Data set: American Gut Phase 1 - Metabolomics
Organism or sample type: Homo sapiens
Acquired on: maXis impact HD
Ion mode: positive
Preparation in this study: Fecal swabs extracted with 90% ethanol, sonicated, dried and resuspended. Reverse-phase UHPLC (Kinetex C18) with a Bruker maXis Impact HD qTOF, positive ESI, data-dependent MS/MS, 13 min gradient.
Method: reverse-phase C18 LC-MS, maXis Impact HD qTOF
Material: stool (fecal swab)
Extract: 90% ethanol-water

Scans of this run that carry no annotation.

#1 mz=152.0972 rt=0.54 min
strong (>30%): 89.060
medium (5-30%): 108.067 110.008 113.962 118.028 129.023 131.975 133.088 146.031 152.100

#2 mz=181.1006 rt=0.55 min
strong (>30%): 163.084 181.098
medium (5-30%): 85.111 113.963 141.957 156.983 158.975 159.969 164.950 177.976

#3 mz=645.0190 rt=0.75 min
strong (>30%): 262.914 336.002 375.108 392.045 482.042 491.217 496.112 533.405 585.077 589.332

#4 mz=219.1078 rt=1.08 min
strong (>30%): 217.105 219.108
medium (5-30%): 98.026 148.060 173.083 197.032 202.092 209.070

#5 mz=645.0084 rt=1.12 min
strong (>30%): 169.948 301.209 310.023 320.834 385.083 466.870 531.133 622.018 622.062 645.018

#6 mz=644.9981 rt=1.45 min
strong (>30%): 288.014 360.973 383.795 435.364 472.940 513.804 538.862 543.109 620.029 643.190

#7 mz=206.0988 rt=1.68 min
strong (>30%): 146.060 188.071
medium (5-30%): 118.066 142.064 143.073 159.094 170.060 189.073
weak (<5%): 117.054 132.081

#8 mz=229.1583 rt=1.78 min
strong (>30%): 116.070 229.155
medium (5-30%): 86.094 114.960 118.964 128.951 153.951 163.939 168.991 181.957

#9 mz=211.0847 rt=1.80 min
strong (>30%): 211.085
medium (5-30%): 83.084 89.059 104.965 141.051 167.093 175.106 182.088 192.980 196.060

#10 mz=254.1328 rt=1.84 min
strong (>30%): 103.039 121.087 133.088 207.121 239.148
medium (5-30%): 77.058 89.058 131.068 151.083 177.112

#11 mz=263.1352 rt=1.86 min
strong (>30%): 261.132
medium (5-30%): 142.047 229.135 263.132
weak (<5%): 134.100 149.060 159.998 176.962 236.944 251.922

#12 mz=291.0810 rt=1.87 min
strong (>30%): 289.090
medium (5-30%): 132.102 133.011 141.004 149.040 176.989 203.064 231.083 248.066 291.082

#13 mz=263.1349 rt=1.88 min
strong (>30%): 261.131 263.135
medium (5-30%): 220.959
weak (<5%): 80.945 90.946 148.987 203.000 203.079 220.893 225.928

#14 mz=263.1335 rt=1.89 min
strong (>30%): 261.130 263.135
weak (<5%): 81.998 189.165 193.066 203.204 234.911 243.139 244.935 249.991

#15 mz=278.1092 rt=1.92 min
strong (>30%): 276.115
medium (5-30%): 189.039 199.102 209.954 212.950 217.099 231.927 235.935 239.050 275.111

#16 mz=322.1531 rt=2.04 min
strong (>30%): 303.140 322.158
medium (5-30%): 120.084 126.088 153.053 167.054 182.083 237.903 245.920 277.911

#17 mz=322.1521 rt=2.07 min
strong (>30%): 303.142 322.154
medium (5-30%): 144.995 164.066 183.897 187.076 195.058 210.010 300.159 304.144

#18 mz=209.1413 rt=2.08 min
strong (>30%): 168.071 168.216 182.092 183.093 186.965 196.064
medium (5-30%): 103.076 144.974 156.974 165.009

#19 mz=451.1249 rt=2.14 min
strong (>30%): 451.123
medium (5-30%): 100.923 151.072 166.096 171.013 233.946 259.102 318.986 347.063 405.061

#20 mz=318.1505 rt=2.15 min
strong (>30%): 82.074 87.047 103.039 118.000 176.133 216.028 244.907 286.000 295.869 316.203

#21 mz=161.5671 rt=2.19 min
strong (>30%): 113.035 126.044 148.058
medium (5-30%): 95.024 135.050 138.981 139.051

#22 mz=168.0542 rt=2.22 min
strong (>30%): 168.054
medium (5-30%): 102.970 126.042 139.052 148.058 155.046
weak (<5%): 79.052 84.959 133.036 147.041

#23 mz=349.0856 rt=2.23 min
strong (>30%): 291.073 349.083
medium (5-30%): 116.007 130.052 168.072 195.052 221.071 222.074 337.370 347.171

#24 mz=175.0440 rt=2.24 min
strong (>30%): 175.044
medium (5-30%): 115.009 126.042 129.032 135.052 142.039 146.044 155.046 165.055 173.078

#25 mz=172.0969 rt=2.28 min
strong (>30%): 126.092 172.098
medium (5-30%): 80.993 83.083 113.064 114.968 127.073 130.968 136.968 155.966

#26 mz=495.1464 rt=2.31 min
strong (>30%): 495.147
medium (5-30%): 141.064 222.022 272.128 349.229 355.940 361.179 375.196 439.087 441.205

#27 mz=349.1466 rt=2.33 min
strong (>30%): 209.129 261.069 349.148
medium (5-30%): 85.068 105.034 178.980 201.136 284.085 316.244 340.055

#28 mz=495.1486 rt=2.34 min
strong (>30%): 495.152
medium (5-30%): 83.047 183.062 261.126 375.199 421.164 424.140 428.442 429.044 473.002

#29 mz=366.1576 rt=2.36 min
strong (>30%): 364.167 366.160
medium (5-30%): 120.078 159.040 233.171 293.934 302.074 304.276 356.742 363.166

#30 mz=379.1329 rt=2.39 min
strong (>30%): 377.143 379.132
medium (5-30%): 251.078 277.096 319.137
weak (<5%): 207.054 261.129 320.139 337.094

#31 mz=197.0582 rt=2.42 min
strong (>30%): 168.054 197.057
medium (5-30%): 117.041 126.044 133.036 139.054 146.043 155.046 169.055 181.034

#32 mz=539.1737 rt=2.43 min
strong (>30%): 539.174
medium (5-30%): 133.084 377.049 391.679 419.227 433.188 437.232 439.235 520.005 537.182

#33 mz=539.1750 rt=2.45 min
strong (>30%): 539.179
medium (5-30%): 138.977 220.988 243.092 277.066 419.230 437.226 439.245 469.443 518.018

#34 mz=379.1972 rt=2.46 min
strong (>30%): 377.143 379.193
medium (5-30%): 319.135 347.168
weak (<5%): 131.073 227.205 319.082 335.096 360.276 363.094

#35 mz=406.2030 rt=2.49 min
strong (>30%): 147.002 181.033 197.073 205.162 223.884 291.193 311.198 312.086 318.099 363.156

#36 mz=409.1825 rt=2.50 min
strong (>30%): 409.183
medium (5-30%): 407.187
weak (<5%): 106.058 121.099 177.067 187.154 199.946 226.065 229.063 278.007

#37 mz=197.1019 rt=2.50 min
strong (>30%): 197.102
medium (5-30%): 89.061 147.047 171.983 174.979 175.092 179.113 181.113 191.085 192.989

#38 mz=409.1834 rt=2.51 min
strong (>30%): 407.188 409.185
medium (5-30%): 349.183
weak (<5%): 350.188

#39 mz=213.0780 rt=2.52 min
strong (>30%): 197.066 213.077
medium (5-30%): 123.038 131.929 139.051 147.040 148.060 160.047 178.999 183.081

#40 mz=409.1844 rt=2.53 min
strong (>30%): 407.189
medium (5-30%): 349.183 409.189

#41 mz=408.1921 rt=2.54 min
strong (>30%): 349.183 408.192
medium (5-30%): 350.185

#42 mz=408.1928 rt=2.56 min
strong (>30%): 349.183 408.192
medium (5-30%): 350.183

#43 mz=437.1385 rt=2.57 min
strong (>30%): 437.140
medium (5-30%): 207.055 221.069 251.077 356.170 379.116 394.164 435.189 435.218
weak (<5%): 291.065

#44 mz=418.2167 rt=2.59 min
strong (>30%): 103.039 353.180 363.162 399.185 416.210
medium (5-30%): 147.067 191.091 279.145 305.162 400.192

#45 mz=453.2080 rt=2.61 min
strong (>30%): 453.210
medium (5-30%): 451.214
weak (<5%): 174.119 253.137 336.308 392.056 395.102 436.219 442.696 451.129

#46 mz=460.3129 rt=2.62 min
strong (>30%): 415.253 460.310
medium (5-30%): 102.885 133.087 178.126 239.147 259.138 272.028 430.988 457.300

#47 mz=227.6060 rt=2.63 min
strong (>30%): 161.063 205.091 207.055
medium (5-30%): 139.051 145.019 163.026 183.077 189.044 196.092 225.068

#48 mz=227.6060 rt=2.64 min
strong (>30%): 161.067 163.030 183.078 189.042 205.092 207.055
medium (5-30%): 145.017 174.071 196.087 226.101

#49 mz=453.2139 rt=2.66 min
strong (>30%): 451.215
medium (5-30%): 393.210 453.215
weak (<5%): 394.214

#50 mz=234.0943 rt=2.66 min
strong (>30%): 183.075 234.094
medium (5-30%): 139.054 147.037 152.061 161.064 189.046 196.086 205.085 207.049

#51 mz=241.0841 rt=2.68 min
strong (>30%): 241.085
medium (5-30%): 141.115 145.019 146.037 183.075 184.085 190.070 191.069 203.078 212.079

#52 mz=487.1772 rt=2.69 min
strong (>30%): 487.176
medium (5-30%): 103.041 193.057 210.070 355.132 423.225 429.168 437.065 450.279 485.156

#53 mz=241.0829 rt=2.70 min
strong (>30%): 241.083
medium (5-30%): 139.049 143.853 155.046 161.065 168.056 181.064 190.068 203.075 212.084

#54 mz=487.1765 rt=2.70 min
strong (>30%): 423.228 429.169 487.177
medium (5-30%): 89.061 193.041 411.166 430.197 467.205 484.257 485.237

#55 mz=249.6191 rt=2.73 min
strong (>30%): 205.088 207.058 227.106 233.067
medium (5-30%): 139.052 161.066 163.028 183.080 189.042 225.067

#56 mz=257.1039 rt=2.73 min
strong (>30%): 147.037 257.106
medium (5-30%): 89.063 135.029 147.113 161.126 179.002 182.057 204.073 249.039

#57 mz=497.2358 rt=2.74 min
strong (>30%): 495.241 497.237
medium (5-30%): 437.236
weak (<5%): 438.237

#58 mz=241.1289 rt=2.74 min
strong (>30%): 241.129
medium (5-30%): 76.907 144.070 155.026 158.005 165.057 166.064 191.080 217.090 219.116

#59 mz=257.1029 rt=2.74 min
strong (>30%): 146.042 205.018 257.105
medium (5-30%): 139.048 147.037 148.044 160.044 161.063 182.062 249.041

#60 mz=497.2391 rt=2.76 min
strong (>30%): 495.241
medium (5-30%): 437.236 497.242
weak (<5%): 438.237

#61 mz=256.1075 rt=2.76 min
strong (>30%): 256.107
medium (5-30%): 138.036 147.039 160.044 161.064 163.031 181.057 183.079 189.047 203.075

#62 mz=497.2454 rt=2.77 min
strong (>30%): 495.241
medium (5-30%): 437.237 497.243
weak (<5%): 438.238

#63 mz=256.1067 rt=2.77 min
strong (>30%): 183.075 256.109
medium (5-30%): 111.020 161.065 168.052 177.058 189.043 195.051 207.054 227.102

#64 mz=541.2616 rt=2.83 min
strong (>30%): 541.263
medium (5-30%): 539.267
weak (<5%): 131.928 133.083 181.045 465.863 476.177 481.268 522.107 539.108

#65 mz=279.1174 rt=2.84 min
strong (>30%): 138.033 147.032 164.032 168.055 182.057 183.068 204.070 205.087 233.064 251.078

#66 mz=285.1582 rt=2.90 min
strong (>30%): 89.058 131.067 144.069 147.050 151.102 166.080 191.079 203.078 219.113
medium (5-30%): 214.067

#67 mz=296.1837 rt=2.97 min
strong (>30%): 89.059 133.085 177.110
medium (5-30%): 80.056 90.063 102.068 124.080 134.090 155.098 221.137

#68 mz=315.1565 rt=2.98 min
strong (>30%): 315.157
medium (5-30%): 89.059 163.028 189.044 207.053 233.069 251.081 277.096 293.146
weak (<5%): 271.130

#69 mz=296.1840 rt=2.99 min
strong (>30%): 89.061 133.086
medium (5-30%): 80.056 87.045 102.067 111.071 124.079 146.094 155.100 177.112

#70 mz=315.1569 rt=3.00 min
strong (>30%): 315.157
medium (5-30%): 161.066 218.097 271.130 293.145
weak (<5%): 89.057 166.092 207.057 251.080 277.095

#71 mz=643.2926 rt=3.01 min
strong (>30%): 641.299 643.291
medium (5-30%): 525.288 583.295
weak (<5%): 135.095 274.001 401.128 584.306 640.431 641.207

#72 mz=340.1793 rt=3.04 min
strong (>30%): 340.178
weak (<5%): 89.061 120.049 133.086 144.078 166.091 188.106 233.131 237.058 338.169

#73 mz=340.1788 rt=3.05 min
strong (>30%): 340.179
weak (<5%): 89.060 133.088 144.078 167.100 177.112 189.105 232.129 338.173 338.672

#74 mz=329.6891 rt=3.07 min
strong (>30%): 89.059 133.084 144.078 166.091 177.111 188.104
medium (5-30%): 175.095 210.118 221.137 329.686

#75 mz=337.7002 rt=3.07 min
strong (>30%): 89.060 103.037 133.087 144.076 166.094 188.104 329.188
medium (5-30%): 210.115 251.081 315.157

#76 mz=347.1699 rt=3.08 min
strong (>30%): 347.167
medium (5-30%): 103.039 235.090 249.042
weak (<5%): 107.085 116.011 133.081 144.079 155.101 344.706

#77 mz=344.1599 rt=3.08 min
strong (>30%): 168.056 344.163
medium (5-30%): 133.084 147.043 159.049 161.027 166.088 177.113 189.043 277.095

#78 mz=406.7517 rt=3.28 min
strong (>30%): 89.059 133.086 155.100 177.112
medium (5-30%): 80.055 102.067 124.081 146.094 199.124 221.136

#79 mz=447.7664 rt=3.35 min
strong (>30%): 89.060 133.085 177.112 188.104 439.249
medium (5-30%): 103.038 166.089 210.118 221.137 439.755

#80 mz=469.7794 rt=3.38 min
strong (>30%): 89.060 133.086 166.090 177.113 461.263
medium (5-30%): 188.104 210.117 232.131 254.143 461.773

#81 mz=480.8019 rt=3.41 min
strong (>30%): 89.059 133.085 177.112 479.246
medium (5-30%): 144.077 166.091 188.101 199.126 210.116 221.139

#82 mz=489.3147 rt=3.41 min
strong (>30%): 89.059 133.085 177.111 483.282
medium (5-30%): 144.075 166.093 188.103 221.138 276.155 480.800

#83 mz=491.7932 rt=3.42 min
strong (>30%): 89.060 133.085 177.112 232.128 483.281 483.782
medium (5-30%): 144.079 166.093 188.103 210.117

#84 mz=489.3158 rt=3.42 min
strong (>30%): 89.058 133.085 177.111 188.103 265.166 483.281
medium (5-30%): 103.040 210.116 472.286 480.803

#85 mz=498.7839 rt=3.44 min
strong (>30%): 89.059 103.038 133.087
medium (5-30%): 131.066 166.088 177.113 195.092 487.798 490.267 490.772

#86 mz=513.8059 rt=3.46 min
strong (>30%): 89.060 133.085 177.111 188.103 232.131 505.293 505.794
medium (5-30%): 166.092 254.140 276.155

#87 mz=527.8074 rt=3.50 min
strong (>30%): 89.059 133.086 177.112
medium (5-30%): 144.079 166.089 188.104 199.126 210.117 221.137 232.131

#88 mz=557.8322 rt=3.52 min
strong (>30%): 89.060 133.085 177.111 549.318 549.819 557.826
medium (5-30%): 166.089 210.115 546.841 547.346

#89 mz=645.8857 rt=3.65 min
strong (>30%): 89.059 133.086 177.113 637.372 643.409 645.882
medium (5-30%): 634.893 635.399 637.873 643.908

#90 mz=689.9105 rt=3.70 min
strong (>30%): 89.060 133.084 177.111 687.934 689.908
medium (5-30%): 678.916 679.441 681.405 681.887 687.438

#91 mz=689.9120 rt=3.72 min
strong (>30%): 89.060 133.087 177.112 681.403 687.434 689.912
medium (5-30%): 155.099 678.925 681.898 687.933

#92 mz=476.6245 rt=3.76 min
strong (>30%): 89.059 124.081 133.087 155.099 177.112
medium (5-30%): 80.054 102.067 146.093 199.126 221.138

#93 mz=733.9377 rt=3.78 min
strong (>30%): 89.058 133.085 177.112 221.143 731.463 733.943
medium (5-30%): 144.076 243.145 722.925 731.965

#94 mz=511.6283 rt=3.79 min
strong (>30%): 89.060 133.085 144.077 166.090 177.111 215.128 232.130
medium (5-30%): 188.106 221.139 254.141

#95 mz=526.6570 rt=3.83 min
strong (>30%): 89.059 133.087 177.113 188.104
medium (5-30%): 102.068 144.077 166.091 178.116 221.137 232.129

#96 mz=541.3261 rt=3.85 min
strong (>30%): 89.060 133.085 177.112 215.129
medium (5-30%): 102.067 124.080 144.078 188.102 221.136 254.145

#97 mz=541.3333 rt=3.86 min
strong (>30%): 89.060 133.085 177.112
medium (5-30%): 102.067 146.095 155.099 188.102 199.127 215.128 243.155

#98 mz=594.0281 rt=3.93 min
strong (>30%): 89.060 133.085 177.112 221.139
medium (5-30%): 87.043 146.093 155.101 178.113 199.129 243.156

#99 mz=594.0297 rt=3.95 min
strong (>30%): 89.060 133.085 177.112 199.125
medium (5-30%): 144.078 146.094 155.097 221.137 254.143 265.169

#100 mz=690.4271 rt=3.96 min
strong (>30%): 215.128 690.430
medium (5-30%): 87.041 89.060 121.100 133.083 216.130 259.153 260.158 303.178

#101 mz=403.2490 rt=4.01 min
strong (>30%): 403.251
medium (5-30%): 161.094 261.165 321.227 337.101 349.212 368.232 369.245 385.234 390.105

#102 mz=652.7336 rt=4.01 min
strong (>30%): 89.061 133.086 177.113 199.126 221.139
medium (5-30%): 102.068 155.099 243.153 265.167 650.375

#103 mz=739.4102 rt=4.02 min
strong (>30%): 739.412
medium (5-30%): 133.086 215.133 216.131 339.198 660.670 722.414 736.456
weak (<5%): 446.294 579.379

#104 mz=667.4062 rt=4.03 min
strong (>30%): 89.059 133.084 177.114 199.126 243.156
medium (5-30%): 146.104 155.098 221.133 353.210 665.031

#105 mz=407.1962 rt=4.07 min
strong (>30%): 407.194
medium (5-30%): 100.074 194.097 222.090 224.127 283.155 341.233 353.226 369.240 387.374

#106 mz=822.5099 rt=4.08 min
strong (>30%): 133.084 215.126 303.179 822.502
medium (5-30%): 145.104 216.012 259.154 515.286 706.433 786.894

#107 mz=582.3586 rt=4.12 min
strong (>30%): 80.055 87.043 89.060 133.088 168.108 177.112 199.134 221.137
medium (5-30%): 144.082 155.098

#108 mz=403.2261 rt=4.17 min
strong (>30%): 323.238 351.230 369.244 387.257 403.232
medium (5-30%): 159.118 194.098 195.123 236.118 305.221

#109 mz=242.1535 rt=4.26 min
strong (>30%): 159.067 172.076 242.156
medium (5-30%): 107.085 160.076 170.150 172.027 200.990
weak (<5%): 197.068 213.046

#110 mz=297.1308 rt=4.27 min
strong (>30%): 297.128
medium (5-30%): 117.072 147.118 166.974 175.042 175.146 176.109 236.137 237.112 295.148

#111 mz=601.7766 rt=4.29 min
strong (>30%): 89.060 124.081 133.085 146.094 221.140
medium (5-30%): 161.115 168.108 177.114 199.127 243.149

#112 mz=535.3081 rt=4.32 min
strong (>30%): 535.311
medium (5-30%): 87.046 89.060 102.067 124.083 133.087 144.074 144.099 166.089 235.109

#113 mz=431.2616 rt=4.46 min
strong (>30%): 431.262
medium (5-30%): 82.073 109.097 171.875 229.915 313.203 321.255 415.297 429.182 429.264

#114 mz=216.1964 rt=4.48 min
strong (>30%): 174.187 216.198
medium (5-30%): 137.024 139.113 175.185 188.168 197.090 198.183
weak (<5%): 170.153 211.990

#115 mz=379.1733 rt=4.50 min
strong (>30%): 379.174
medium (5-30%): 91.052 93.069 97.061 183.139 259.133 297.161 302.213 319.142 335.091

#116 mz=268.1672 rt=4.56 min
strong (>30%): 159.068 268.169
medium (5-30%): 87.041 93.070 145.051 183.071 184.081 198.093 199.098
weak (<5%): 186.096

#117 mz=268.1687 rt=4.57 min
strong (>30%): 159.069 160.072 268.170
medium (5-30%): 149.136 173.076 184.076 186.096 199.096 214.038 225.112

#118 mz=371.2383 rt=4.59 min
strong (>30%): 371.239
medium (5-30%): 133.103 144.097 162.136 177.125 237.149 328.702 329.190 369.185 369.217
